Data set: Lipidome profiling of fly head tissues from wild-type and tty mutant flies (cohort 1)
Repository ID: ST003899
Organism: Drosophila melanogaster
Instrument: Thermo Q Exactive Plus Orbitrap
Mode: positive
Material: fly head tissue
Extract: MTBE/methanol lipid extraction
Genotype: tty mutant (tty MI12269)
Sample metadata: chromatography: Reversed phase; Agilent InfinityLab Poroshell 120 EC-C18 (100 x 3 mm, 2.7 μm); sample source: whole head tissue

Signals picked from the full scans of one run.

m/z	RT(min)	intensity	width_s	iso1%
403.748	8.99	5.7e4	8	-
461.285	9.00	3.5e5	12	-
443.186	9.00	2.1e5	7	-
408.367	9.00	1.6e5	12	-
422.324	9.00	1.1e5	8	-
502.374	9.00	1.1e5	13	-
347.170	9.00	8.8e4	10	-
824.490	9.00	8.1e4	8	-
305.250	9.01	1.2e5	6	-
315.216	9.01	1.2e5	9	-
676.463	9.01	9.4e4	11	-
391.341	9.01	7.1e4	6	-
518.369	9.01	6.7e4	6	-
482.324	9.02	5.9e5	11	24
320.316	9.02	2.4e5	12	-
385.178	9.02	8.5e4	7	-
508.348	9.02	6.1e4	12	-
699.183	9.02	5.9e4	5	-
346.331	9.03	2.1e5	13	32
546.280	9.03	1.8e5	16	-
507.217	9.03	1.6e5	15	-
366.321	9.03	1.2e5	12	-
462.289	9.03	8.5e4	15	-
324.289	9.03	8.1e4	8	-
447.914	9.03	6.9e4	5	-
450.296	9.04	2.9e5	15	-
595.317	9.04	1.5e5	14	-
336.274	9.04	9.6e4	4	-
557.445	9.04	7.2e4	14	-
345.227	9.04	8.7e4	4	-
494.347	9.05	7.8e4	12	-
511.303	9.06	2.3e5	11	-
428.222	9.06	9.9e4	6	-
753.439	9.06	8.3e4	5	-
767.361	9.06	8.2e4	6	-
399.348	9.06	6.7e4	13	-
337.273	9.07	2.9e5	13	-
406.307	9.07	1.2e5	17	-
493.292	9.07	1.1e5	6	-
748.484	9.08	3.8e5	12	52
